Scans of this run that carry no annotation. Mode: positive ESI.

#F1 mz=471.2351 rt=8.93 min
{"Mz": [133.085, 142.939, 151.096, 177.114, 195.121, 391.348, 471.235], "I": [122, 255, 83, 55, 77, 55, 999]}

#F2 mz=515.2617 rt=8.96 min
{"Mz": [142.940, 395.313, 435.303, 515.260], "I": [79, 59, 50, 999]}

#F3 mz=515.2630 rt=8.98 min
{"Mz": [142.941, 239.148, 395.318, 411.306, 435.300, 515.262], "I": [69, 29, 64, 25, 65, 999]}

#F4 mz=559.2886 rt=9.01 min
{"Mz": [142.944, 239.090, 439.335, 480.334, 559.288], "I": [40, 33, 56, 37, 999]}

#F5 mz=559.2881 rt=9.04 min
{"Mz": [133.087, 439.338, 440.346, 479.329, 559.288], "I": [39, 102, 45, 57, 999]}

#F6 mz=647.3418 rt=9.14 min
{"Mz": [527.386, 647.343], "I": [74, 999]}

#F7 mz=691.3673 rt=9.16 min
{"Mz": [571.414, 691.365], "I": [53, 999]}

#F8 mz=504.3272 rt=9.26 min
{"Mz": [133.085, 177.115, 188.105, 377.203, 463.254, 501.304, 501.376, 504.327], "I": [97, 84, 68, 54, 76, 76, 71, 999]}

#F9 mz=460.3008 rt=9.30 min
{"Mz": [133.084, 177.111, 377.212, 457.302, 460.301], "I": [116, 164, 82, 96, 999]}

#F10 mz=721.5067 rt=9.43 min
{"Mz": [133.083, 721.505], "I": [16, 999]}

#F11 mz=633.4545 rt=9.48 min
{"Mz": [633.454], "I": [999]}

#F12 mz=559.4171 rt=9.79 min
{"Mz": [559.416], "I": [999]}

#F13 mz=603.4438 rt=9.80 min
{"Mz": [600.413, 603.443], "I": [45, 999]}

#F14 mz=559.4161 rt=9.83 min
{"Mz": [559.417], "I": [999]}

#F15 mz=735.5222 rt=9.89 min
{"Mz": [455.255, 735.523], "I": [28, 999]}

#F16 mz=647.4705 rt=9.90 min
{"Mz": [133.088, 647.470], "I": [34, 999]}

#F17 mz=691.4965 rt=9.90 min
{"Mz": [133.085, 691.495], "I": [57, 999]}

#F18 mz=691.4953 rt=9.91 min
{"Mz": [691.496], "I": [999]}

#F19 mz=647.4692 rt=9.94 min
{"Mz": [647.470], "I": [999]}

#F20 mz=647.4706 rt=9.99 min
{"Mz": [133.090, 647.471], "I": [7, 999]}

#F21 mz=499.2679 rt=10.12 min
{"Mz": [142.939, 379.317, 419.311, 499.268], "I": [155, 14, 61, 999]}

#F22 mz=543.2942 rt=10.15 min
{"Mz": [142.939, 423.349, 424.353, 463.336, 541.341, 543.293], "I": [129, 49, 52, 44, 48, 999]}

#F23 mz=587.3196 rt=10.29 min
{"Mz": [467.371, 507.357, 587.318], "I": [106, 52, 999]}

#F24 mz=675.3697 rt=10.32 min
{"Mz": [555.429, 556.421, 675.371], "I": [80, 35, 999]}

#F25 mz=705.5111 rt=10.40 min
{"Mz": [705.514], "I": [999]}

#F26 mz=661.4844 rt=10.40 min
{"Mz": [661.485], "I": [999]}

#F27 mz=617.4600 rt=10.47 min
{"Mz": [617.460], "I": [999]}

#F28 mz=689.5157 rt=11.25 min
{"Mz": [689.516], "I": [999]}

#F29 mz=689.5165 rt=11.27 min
{"Mz": [689.516], "I": [999]}

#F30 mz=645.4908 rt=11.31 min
{"Mz": [643.468, 645.491], "I": [20, 999]}

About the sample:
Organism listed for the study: Homo sapiens
Acquired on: maXis
Sample: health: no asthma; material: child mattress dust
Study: Mattress Dust
